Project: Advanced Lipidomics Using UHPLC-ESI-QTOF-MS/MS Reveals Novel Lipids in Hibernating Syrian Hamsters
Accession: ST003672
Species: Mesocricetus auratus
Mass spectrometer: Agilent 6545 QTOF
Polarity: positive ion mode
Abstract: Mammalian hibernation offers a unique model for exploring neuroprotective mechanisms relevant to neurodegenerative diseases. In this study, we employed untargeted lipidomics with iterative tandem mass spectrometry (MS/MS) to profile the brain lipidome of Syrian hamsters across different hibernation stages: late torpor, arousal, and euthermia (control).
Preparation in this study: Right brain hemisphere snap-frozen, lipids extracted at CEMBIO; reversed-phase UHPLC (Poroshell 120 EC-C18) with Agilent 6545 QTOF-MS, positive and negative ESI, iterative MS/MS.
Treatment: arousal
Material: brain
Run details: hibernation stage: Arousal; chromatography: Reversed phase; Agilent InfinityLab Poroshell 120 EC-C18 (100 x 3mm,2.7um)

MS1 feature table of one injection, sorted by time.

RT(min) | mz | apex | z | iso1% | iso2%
11.43 | 822.540 | 1.9e3 | 1 | 50 | -
11.43 | 596.575 | 1.8e3 | 1 | 48 | -
11.43 | 272.258 | 7.4e2 | - | - | -
11.43 | 165.965 | 7.0e2 | - | - | -
11.44 | 452.394 | 4.3e3 | - | - | -
11.44 | 836.621 | 2.9e3 | 1 | 54 | -
11.44 | 817.693 | 2.2e3 | 1 | 44 | -
11.44 | 104.107 | 2.1e3 | - | - | -
11.44 | 785.085 | 1.8e3 | - | - | -
11.44 | 377.330 | 1.5e3 | - | - | -
11.44 | 388.317 | 1.2e3 | - | - | -
11.44 | 405.368 | 1.2e3 | - | - | -
11.44 | 964.583 | 1.0e3 | - | - | -
11.44 | 732.584 | 7.1e2 | - | - | -
11.46 | 444.379 | 4.5e3 | - | - | -
11.46 | 869.560 | 3.2e3 | - | - | -
11.46 | 842.541 | 2.3e3 | 1 | 42 | -
11.46 | 609.593 | 1.9e3 | 1 | 47 | -
11.46 | 930.542 | 1.2e3 | - | - | -
11.46 | 126.127 | 1.0e3 | - | - | -
11.46 | 371.162 | 1.0e3 | - | - | -
11.46 | 972.530 | 1.0e3 | - | - | -
11.46 | 948.585 | 9.5e2 | - | - | -
11.46 | 842.591 | 9.4e2 | - | - | -
11.46 | 355.368 | 7.6e2 | - | - | -
11.46 | 198.993 | 7.2e2 | - | - | -
11.48 | 439.382 | 2.0e3 | - | - | -
11.48 | 465.387 | 9.3e2 | - | - | -
11.48 | 178.132 | 8.7e2 | - | - | -
11.48 | 309.227 | 6.7e2 | - | - | -
11.49 | 540.446 | 3.3e3 | - | - | -
11.49 | 798.093 | 1.9e3 | - | - | -
11.49 | 594.351 | 1.4e3 | - | - | -
11.49 | 928.646 | 1.2e3 | - | - | -
11.49 | 1550.207 | 1.2e3 | 1 | 111 | -
11.49 | 428.377 | 9.8e2 | - | - | -
11.51 | 770.570 | 4.5e3 | 1 | 58 | -
11.51 | 643.529 | 2.9e3 | 1 | 44 | -
11.51 | 625.519 | 2.1e3 | 1 | 34 | -
11.51 | 792.553 | 1.7e3 | - | - | -
11.51 | 339.290 | 1.6e3 | - | - | -
11.51 | 799.542 | 1.5e3 | - | - | -
11.51 | 920.687 | 1.3e3 | 1 | 68 | -
11.51 | 540.303 | 1.2e3 | - | - | -
11.51 | 880.541 | 9.6e2 | - | - | -
11.53 | 1566.223 | 2.1e3 | 1 | 105 | -
11.53 | 888.646 | 1.8e3 | 1 | 51 | -
11.53 | 998.545 | 1.6e3 | 1 | 60 | -
11.54 | 720.554 | 4.7e3 | - | - | -
11.54 | 868.558 | 4.4e3 | - | - | -
11.54 | 952.612 | 4.2e3 | 1 | 49 | -
11.54 | 766.576 | 3.5e3 | 1 | 56 | -
11.54 | 870.559 | 2.2e3 | 1 | 33 | -
11.54 | 1599.208 | 2.1e3 | - | - | -
11.54 | 956.557 | 1.5e3 | 1 | 71 | -
11.54 | 742.537 | 1.3e3 | - | - | -
11.54 | 850.593 | 1.2e3 | - | - | -
11.54 | 904.573 | 1.0e3 | 2 | 97 | -
11.56 | 918.603 | 3.2e3 | 1 | 42 | -
11.56 | 610.541 | 2.8e3 | 1 | 54 | -
11.56 | 615.492 | 2.7e3 | 1 | 40 | -
11.56 | 990.597 | 1.8e3 | 1 | 55 | -
11.56 | 974.602 | 1.7e3 | 1 | 75 | -
11.56 | 628.356 | 1.7e3 | - | - | -
11.56 | 862.698 | 1.5e3 | 1 | 62 | -
11.56 | 908.591 | 1.1e3 | - | - | -
11.56 | 946.574 | 1.1e3 | - | - | -
11.56 | 911.551 | 7.4e2 | - | - | -
11.58 | 852.587 | 3.6e3 | 1 | 48 | 42
11.58 | 823.606 | 3.6e3 | - | - | -
11.58 | 715.548 | 2.5e3 | - | - | -
11.58 | 824.108 | 1.8e3 | - | - | -
11.58 | 710.594 | 1.6e3 | - | - | -
11.58 | 433.284 | 6.2e2 | - | - | -
11.59 | 676.634 | 2.9e3 | 1 | 51 | -
11.59 | 340.393 | 2.3e3 | - | - | -
11.61 | 612.592 | 3.7e3 | - | - | -
11.61 | 878.631 | 3.1e3 | 1 | 56 | -
11.61 | 833.652 | 2.8e3 | - | - | -
11.61 | 921.590 | 1.0e3 | - | - | -
11.61 | 230.248 | 9.9e2 | - | - | -
11.61 | 114.110 | 9.6e2 | - | - | -
11.63 | 371.317 | 4.4e3 | - | - | -
11.63 | 555.533 | 2.4e3 | - | - | -
11.63 | 872.536 | 2.1e3 | - | - | -
11.63 | 641.545 | 1.8e3 | - | - | -
11.63 | 429.376 | 1.3e3 | - | - | -
11.63 | 449.395 | 1.2e3 | - | - | -
11.63 | 600.518 | 1.0e3 | - | - | -
11.63 | 601.520 | 9.9e2 | - | - | -
11.63 | 695.637 | 9.7e2 | - | - | -
11.63 | 479.405 | 9.6e2 | - | - | -
11.63 | 485.439 | 9.5e2 | - | - | -
11.64 | 800.556 | 4.2e3 | 1 | 66 | -
11.64 | 1261.370 | 3.7e3 | 1 | 108 | -
11.64 | 636.557 | 3.6e3 | 1 | 44 | -
11.64 | 892.652 | 3.4e3 | - | - | -
11.64 | 751.620 | 2.6e3 | 1 | 49 | -
11.64 | 641.511 | 2.6e3 | 1 | 54 | -
11.64 | 738.541 | 2.2e3 | - | - | -
